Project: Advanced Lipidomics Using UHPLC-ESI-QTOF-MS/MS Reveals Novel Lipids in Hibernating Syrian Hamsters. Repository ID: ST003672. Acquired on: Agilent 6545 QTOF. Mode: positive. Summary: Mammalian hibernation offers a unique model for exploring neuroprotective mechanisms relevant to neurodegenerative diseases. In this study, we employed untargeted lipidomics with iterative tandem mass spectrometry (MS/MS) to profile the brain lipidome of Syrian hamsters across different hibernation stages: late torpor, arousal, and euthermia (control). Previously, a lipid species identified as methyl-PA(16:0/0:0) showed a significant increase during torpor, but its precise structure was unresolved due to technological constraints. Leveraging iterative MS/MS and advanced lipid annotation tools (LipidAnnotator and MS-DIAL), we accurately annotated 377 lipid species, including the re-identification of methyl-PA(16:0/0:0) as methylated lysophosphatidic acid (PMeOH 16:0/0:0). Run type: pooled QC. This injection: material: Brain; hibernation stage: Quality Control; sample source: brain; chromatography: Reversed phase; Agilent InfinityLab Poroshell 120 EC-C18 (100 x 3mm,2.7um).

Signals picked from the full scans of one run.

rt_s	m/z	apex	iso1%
652	254.138	9.2e2	-
653	102.092	8.9e2	-
653	165.055	8.5e2	-
654	723.599	1.1e3	-
655	802.641	3.8e3	50
655	309.227	9.2e2	-
655	162.113	8.6e2	-
657	778.643	8.4e3	50
657	148.097	4.3e3	-
657	339.290	1.5e3	-
657	860.517	1.2e3	48
657	577.519	1.1e3	47
657	743.575	1.0e3	-
658	429.289	6.2e3	-
658	781.575	5.8e3	-
658	795.538	2.9e3	-
658	1008.469	2.5e3	56
658	410.324	1.9e3	-
658	814.515	1.9e3	59
658	164.128	1.4e3	-
658	595.530	1.3e3	46
658	905.502	1.3e3	52
658	918.512	1.0e3	64
658	1000.523	8.9e2	68
659	902.526	5.1e3	49
659	1552.107	2.4e3	98
659	862.512	2.3e3	47
659	444.308	2.1e3	-
659	1574.089	1.1e3	101
659	1596.071	1.0e3	95
659	878.482	9.4e2	51
659	1618.054	8.3e2	118
659	397.305	7.5e2	-
659	854.671	7.4e2	69
660	395.305	8.2e3	-
660	423.336	6.6e3	-
660	928.518	1.5e3	47
660	110.084	9.0e2	-
660	608.385	7.3e2	-
661	858.597	3.3e3	61
661	814.681	1.1e3	-
661	383.270	7.6e2	-
662	461.286	1.4e3	-
662	143.125	7.7e2	-
663	415.274	2.1e3	-
663	1555.124	1.2e3	-
664	858.669	4.2e3	58
664	679.469	3.3e3	60
664	828.550	1.1e3	-
664	563.465	1.1e3	-
665	641.514	1.1e3	66
665	178.126	8.0e2	-
665	1478.091	7.7e2	-
666	792.589	4.1e3	49
666	904.540	2.5e3	56
666	850.590	1.5e3	62
666	773.615	1.5e3	-
666	1556.133	1.1e3	80
666	1010.483	1.1e3	69
666	327.201	1.0e3	-
666	840.699	9.8e2	-
666	196.181	9.7e2	-
667	852.657	2.9e3	51
667	430.293	1.7e3	-
667	786.680	1.3e3	-
667	816.528	1.3e3	-
667	608.608	1.2e3	46
667	1524.168	8.9e2	94
667	515.347	8.6e2	-
667	363.311	8.2e2	-
668	732.553	4.0e3	52
668	862.631	2.6e3	64
668	784.563	2.4e3	58
668	920.685	1.7e3	53
668	864.526	1.4e3	45
668	429.376	1.1e3	-
668	788.495	1.1e3	-
668	1482.113	8.9e2	-
668	809.612	8.6e2	-
668	1524.071	8.1e2	-
668	419.275	7.9e2	-
668	1503.092	7.8e2	-
668	853.567	7.6e2	73
668	411.318	7.2e2	-
669	443.305	6.8e3	-
669	834.678	5.9e3	53
669	892.654	3.2e3	56
669	396.308	2.0e3	-
669	740.498	1.2e3	-
669	399.356	1.1e3	-
669	1404.076	9.9e2	85
669	826.553	8.1e2	-
669	791.610	8.0e2	-
669	1546.050	7.7e2	84
669	907.516	7.3e2	-
669	650.643	7.2e2	-
670	936.617	3.0e3	45
670	828.510	2.7e3	53
670	885.671	1.0e3	-
670	934.454	1.0e3	-
670	172.115	1.0e3	-
670	844.499	8.0e2	-
670	846.642	7.7e2	-
670	457.410	7.6e2	-
671	824.617	4.7e3	52
671	882.669	3.3e3	50
671	401.348	1.2e3	-
671	443.344	1.0e3	-
671	830.590	9.2e2	-
671	521.453	8.5e2	-
672	403.233	1.3e3	-
672	171.156	9.7e2	-
672	826.684	8.0e2	-
672	645.497	7.3e2	-
672	465.387	7.2e2	-
673	409.321	7.5e3	-
673	457.321	4.9e3	34
673	756.579	2.3e3	27
673	842.592	1.9e3	50
673	764.570	1.3e3	68
673	140.126	1.1e3	-
673	285.335	9.5e2	-
673	450.341	9.0e2	-
673	741.562	9.0e2	-
674	792.553	2.8e3	55
674	876.613	2.6e3	56
674	343.296	2.1e3	-
674	424.339	2.0e3	-
674	592.565	1.7e3	53
674	912.682	1.4e3	55
674	920.534	1.2e3	-
674	456.285	1.1e3	-
674	242.284	8.1e2	-
674	471.323	7.5e2	-
675	838.533	6.0e3	48
675	769.627	3.3e3	-
675	852.702	3.1e3	58
675	437.352	2.8e3	-
675	860.617	2.4e3	60
675	610.578	1.8e3	52
675	700.634	1.5e3	-
675	814.518	1.4e3	-
675	880.523	1.1e3	-
675	740.558	1.1e3	-
675	388.317	1.1e3	-
675	477.368	8.8e2	-
675	1430.092	8.5e2	-
675	892.608	8.2e2	-
675	713.568	7.4e2	-
676	854.525	4.0e3	51
676	689.512	3.8e3	56
676	1566.228	2.1e3	114
676	605.455	1.5e3	-
676	844.653	1.5e3	-
676	870.518	1.4e3	-
676	850.631	1.3e3	-
676	960.469	1.1e3	-
676	705.485	1.0e3	-
676	554.532	9.4e2	-
676	427.388	8.9e2	-
676	936.529	8.5e2	-
676	952.523	8.5e2	-
676	312.362	8.3e2	-
676	868.653	7.8e2	-
677	818.639	5.3e3	52
677	1592.246	4.2e3	117
677	758.569	2.4e3	56
677	902.629	2.3e3	70
677	1522.123	1.9e3	93
677	1500.174	1.5e3	91
677	741.598	1.4e3	-
677	666.637	1.2e3	-
677	1544.104	1.0e3	-
677	428.377	9.9e2	-
678	1618.263	7.3e3	93
678	636.592	5.3e3	48
678	618.580	4.1e3	48
678	1527.196	2.6e3	-
678	1548.173	2.5e3	93
678	1500.072	2.2e3	113
678	1522.057	1.7e3	107
678	793.623	9.7e2	-
678	1570.154	8.6e2	-
678	327.381	8.3e2	-
679	705.561	4.3e3	25
679	766.514	3.7e3	43
679	1478.089	3.7e3	98
679	549.488	2.1e3	39
679	587.539	1.4e3	-
679	742.613	1.1e3	76
679	480.308	1.0e3	-
679	463.315	1.0e3	-
679	114.110	1.0e3	-
680	1502.088	7.4e3	84
680	1524.071	4.0e3	98
680	584.525	2.5e3	41
680	1524.572	1.3e3	78
680	727.543	1.3e3	-
680	1572.170	1.3e3	106
680	462.296	1.3e3	-
